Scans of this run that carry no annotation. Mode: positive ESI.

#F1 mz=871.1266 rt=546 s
226.953 15
447.293 19
505.332 16
533.254 54
534.258 27
592.268 20
593.274 100
594.280 32
737.509 16
871.129 65

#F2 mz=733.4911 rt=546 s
226.950 8
337.098 3
430.914 5
710.487 3
710.990 4
711.981 3
730.518 4
731.010 14
731.503 10
733.493 100

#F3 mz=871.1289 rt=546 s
533.256 50
534.260 27
563.378 14
592.269 37
593.273 100
594.277 35
621.417 25
679.455 15
737.513 14
871.133 71

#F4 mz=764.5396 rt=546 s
101.070 11
115.077 3
158.963 4
226.946 5
430.919 4
762.182 3
762.526 8
762.870 4
763.033 3
764.532 100

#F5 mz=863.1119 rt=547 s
117.090 51
175.131 58
215.147 47
244.165 35
389.247 49
505.330 37
795.539 38
859.081 100
859.580 80
860.083 36

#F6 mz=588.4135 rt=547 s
117.091 75
215.144 100
247.829 77
248.165 57
255.160 74
273.189 66
313.205 75
322.199 57
389.252 78
563.373 60

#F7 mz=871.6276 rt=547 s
117.091 19
389.254 20
505.337 15
533.258 41
563.375 16
593.274 60
594.277 27
679.456 16
737.503 17
871.619 100

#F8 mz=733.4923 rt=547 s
158.961 5
216.920 4
226.952 15
362.922 5
430.913 5
710.503 8
710.978 6
731.028 6
731.535 5
733.489 100

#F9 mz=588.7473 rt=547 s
117.092 73
157.102 63
233.175 71
331.212 79
390.260 63
438.287 71
447.301 69
467.301 67
505.330 100
561.370 61

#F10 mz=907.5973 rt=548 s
226.952 9
872.609 9
873.108 10
873.532 11
873.604 94
874.104 100
874.610 55
875.110 13
875.619 4
904.660 4

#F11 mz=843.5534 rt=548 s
226.952 5
820.541 6
821.057 4
821.556 4
840.901 6
841.081 9
841.238 10
841.579 24
841.920 16
843.559 100

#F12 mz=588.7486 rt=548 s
81.031 50
87.045 49
117.092 63
186.123 54
247.830 59
389.253 51
438.289 58
447.296 52
505.338 100
563.375 69

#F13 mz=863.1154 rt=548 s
117.092 32
215.144 32
244.166 41
273.189 25
302.210 26
389.251 37
858.578 42
859.080 100
859.583 94
860.091 44

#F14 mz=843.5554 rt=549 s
87.045 4
820.550 8
821.061 4
821.552 4
840.904 3
841.076 12
841.229 5
841.585 14
841.914 10
843.558 100

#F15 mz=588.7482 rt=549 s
175.133 87
184.890 71
215.143 73
228.817 74
247.834 76
389.258 73
447.287 94
448.301 92
505.332 100
563.375 78

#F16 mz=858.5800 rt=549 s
175.133 8
244.164 8
302.205 9
505.338 10
621.423 10
835.574 13
836.074 10
855.655 11
856.597 7
858.581 100

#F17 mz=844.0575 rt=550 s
87.044 7
820.554 4
821.056 6
821.555 5
841.084 14
841.582 16
841.920 7
842.083 4
842.257 7
844.060 100

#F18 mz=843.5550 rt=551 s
87.044 4
820.555 7
821.056 6
821.558 3
839.915 1
841.078 12
841.228 3
841.578 18
841.919 6
843.557 100

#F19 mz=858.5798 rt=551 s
157.123 5
215.145 6
563.375 8
835.583 7
836.067 6
855.600 6
855.657 9
856.094 6
856.587 10
858.581 100

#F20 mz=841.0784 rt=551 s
87.045 31
117.090 12
791.529 12
820.554 86
821.050 40
821.558 31
822.054 17
837.068 15
838.596 15
841.082 100

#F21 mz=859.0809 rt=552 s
99.080 7
175.135 9
273.181 6
679.457 8
835.578 7
836.082 10
855.637 9
856.613 8
856.657 7
859.081 100

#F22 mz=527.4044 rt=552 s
90.977 19
158.965 10
184.889 9
190.904 10
226.950 42
243.134 20
253.880 8
524.317 7
525.376 8
527.407 100

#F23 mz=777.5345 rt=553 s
87.041 8
99.081 8
184.889 9
200.950 8
352.804 9
446.709 7
774.536 8
775.052 13
775.553 14
777.539 100

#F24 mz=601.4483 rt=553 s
90.977 16
158.965 34
226.951 54
317.173 100
318.171 31
319.182 21
362.927 32
599.425 16
599.475 12
601.452 68

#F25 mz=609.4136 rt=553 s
117.092 6
158.964 8
200.953 4
216.920 4
337.104 5
590.067 6
590.402 18
606.433 5
607.426 4
609.414 100

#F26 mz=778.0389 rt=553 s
101.072 8
158.965 7
184.892 6
200.950 5
337.098 5
774.581 5
775.058 6
775.565 9
776.531 5
778.035 100

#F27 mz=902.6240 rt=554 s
117.093 5
158.965 6
226.950 9
873.601 14
874.111 15
874.613 8
899.604 6
899.674 11
900.640 7
902.630 100

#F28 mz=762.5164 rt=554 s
101.069 21
158.965 14
175.133 12
226.956 23
467.309 11
505.333 19
583.395 14
758.512 11
760.031 11
762.512 100

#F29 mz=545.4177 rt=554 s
184.889 9
193.122 7
226.954 13
233.114 59
234.120 11
235.132 8
337.101 11
522.995 7
543.401 11
545.413 100

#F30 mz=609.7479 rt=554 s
81.031 2
117.089 2
157.106 2
216.924 3
244.164 2
302.207 3
590.068 3
590.413 2
606.423 3
609.749 100

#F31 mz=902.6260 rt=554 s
226.950 6
587.551 4
873.605 8
874.095 6
874.606 3
899.641 4
900.134 5
900.632 5
900.675 5
902.625 100

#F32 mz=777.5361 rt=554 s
87.018 2
87.044 3
157.120 4
200.957 2
226.952 9
353.798 3
620.425 3
775.578 5
775.729 3
777.536 100

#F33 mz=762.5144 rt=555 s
101.071 16
226.954 8
364.246 8
505.327 8
679.454 7
739.508 12
757.525 7
760.025 7
760.539 7
762.513 100

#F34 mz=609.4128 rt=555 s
81.030 2
117.091 2
186.121 1
215.147 2
267.175 2
337.100 2
447.288 2
590.075 2
606.697 1
609.414 100

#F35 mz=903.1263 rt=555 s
226.951 4
873.596 3
874.115 3
899.614 3
899.678 2
900.131 3
900.644 5
901.141 4
901.614 12
903.127 100

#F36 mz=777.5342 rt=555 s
101.072 3
185.117 3
264.179 3
352.802 3
773.548 5
773.861 6
774.514 4
775.048 5
775.552 7
777.534 100

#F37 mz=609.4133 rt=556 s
117.091 2
175.136 1
186.124 2
215.146 2
233.172 1
247.830 2
267.174 1
337.108 1
606.396 1
609.414 100

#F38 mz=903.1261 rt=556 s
226.949 3
430.907 1
621.410 1
873.602 1
899.618 2
900.142 4
900.646 4
901.145 3
901.615 13
903.126 100

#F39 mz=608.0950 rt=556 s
184.885 60
186.123 100
200.950 59
273.187 71
302.204 57
313.204 62
320.194 67
389.251 60
487.327 86
605.455 84

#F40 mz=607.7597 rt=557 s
117.091 96
175.134 62
215.145 100
233.178 75
244.165 69
247.828 71
604.409 69
604.457 76
605.399 59
605.461 69

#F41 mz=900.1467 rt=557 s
226.948 24
313.208 19
505.331 18
587.552 23
621.432 35
679.462 27
795.536 25
842.258 21
880.279 20
900.152 100

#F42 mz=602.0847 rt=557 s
81.031 30
226.950 70
247.825 37
319.188 100
447.292 28
467.305 28
505.336 23
599.421 39
599.749 42
600.434 34

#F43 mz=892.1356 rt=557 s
117.091 27
215.146 22
233.174 23
447.307 22
621.413 19
887.612 21
888.100 100
888.601 56
889.105 39
889.657 57

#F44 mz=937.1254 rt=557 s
226.953 21
362.927 8
901.614 12
902.110 11
902.621 100
903.130 63
903.622 46
904.137 17
904.631 11
933.680 21

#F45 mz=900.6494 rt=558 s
117.091 19
226.953 17
233.179 15
505.335 16
587.552 15
679.463 23
737.510 20
898.651 18
899.137 16
900.648 100

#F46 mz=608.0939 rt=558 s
81.031 52
117.092 54
186.125 69
247.827 52
267.177 100
371.236 51
389.247 60
447.296 83
505.329 75
605.419 58

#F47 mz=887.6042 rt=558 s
117.091 14
175.133 11
216.921 7
226.951 10
244.168 12
273.185 8
302.207 7
865.109 10
884.627 8
887.599 100

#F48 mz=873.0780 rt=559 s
87.044 5
226.955 2
430.920 2
849.575 8
850.076 8
850.585 3
870.104 8
870.605 8
871.103 6
873.080 100

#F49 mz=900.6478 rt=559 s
226.951 41
447.297 29
505.343 27
561.363 28
563.377 27
621.419 42
738.501 25
795.541 26
853.585 25
900.646 100

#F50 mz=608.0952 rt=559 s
117.091 65
186.120 86
247.828 71
248.164 96
267.171 100
389.254 81
409.258 63
447.287 80
467.314 65
505.330 81

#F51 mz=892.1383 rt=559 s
117.089 24
175.131 25
215.144 23
244.172 33
887.602 45
888.107 100
888.598 79
889.107 51
889.595 25
889.659 38

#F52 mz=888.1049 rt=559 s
117.089 11
157.121 8
175.130 15
273.183 9
563.384 8
679.456 9
864.598 9
885.610 10
886.599 29
888.103 100

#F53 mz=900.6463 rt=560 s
117.091 18
226.951 20
447.293 22
505.342 25
621.413 23
679.455 28
737.506 25
795.554 17
872.579 24
900.651 100

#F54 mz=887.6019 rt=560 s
117.091 8
157.123 7
226.951 6
273.187 7
621.417 8
737.501 9
864.600 13
865.092 7
885.634 11
887.602 100

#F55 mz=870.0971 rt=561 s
81.033 12
87.043 55
226.951 26
229.141 13
821.064 16
849.574 61
850.080 49
850.583 39
866.086 23
870.100 100

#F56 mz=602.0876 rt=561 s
81.031 31
117.093 39
186.123 42
226.952 66
247.830 38
389.246 40
599.397 74
599.733 100
600.066 32
600.398 28

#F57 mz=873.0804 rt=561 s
87.043 3
226.952 3
849.573 6
850.075 7
850.584 4
851.094 2
870.099 12
870.605 7
871.109 5
873.079 100

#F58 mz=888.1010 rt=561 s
117.093 11
186.125 7
273.189 8
621.422 7
679.457 7
865.093 9
885.126 10
885.612 8
886.591 9
888.103 100

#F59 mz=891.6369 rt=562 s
101.098 10
115.075 11
117.090 13
273.183 13
302.206 15
887.602 70
888.105 100
888.604 63
889.108 27
889.628 14

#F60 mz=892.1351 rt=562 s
117.089 18
186.123 12
273.186 20
621.420 14
679.455 16
887.601 28
888.105 100
888.599 81
889.112 35
889.631 16

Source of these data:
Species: Homo sapiens
Acquired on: maXis
Study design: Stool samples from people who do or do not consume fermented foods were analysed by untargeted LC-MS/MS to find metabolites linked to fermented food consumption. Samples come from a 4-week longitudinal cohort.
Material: feces
Dataset: Danone fermentation study
Keywords: fecal, fermentation, fermented foods
Accession: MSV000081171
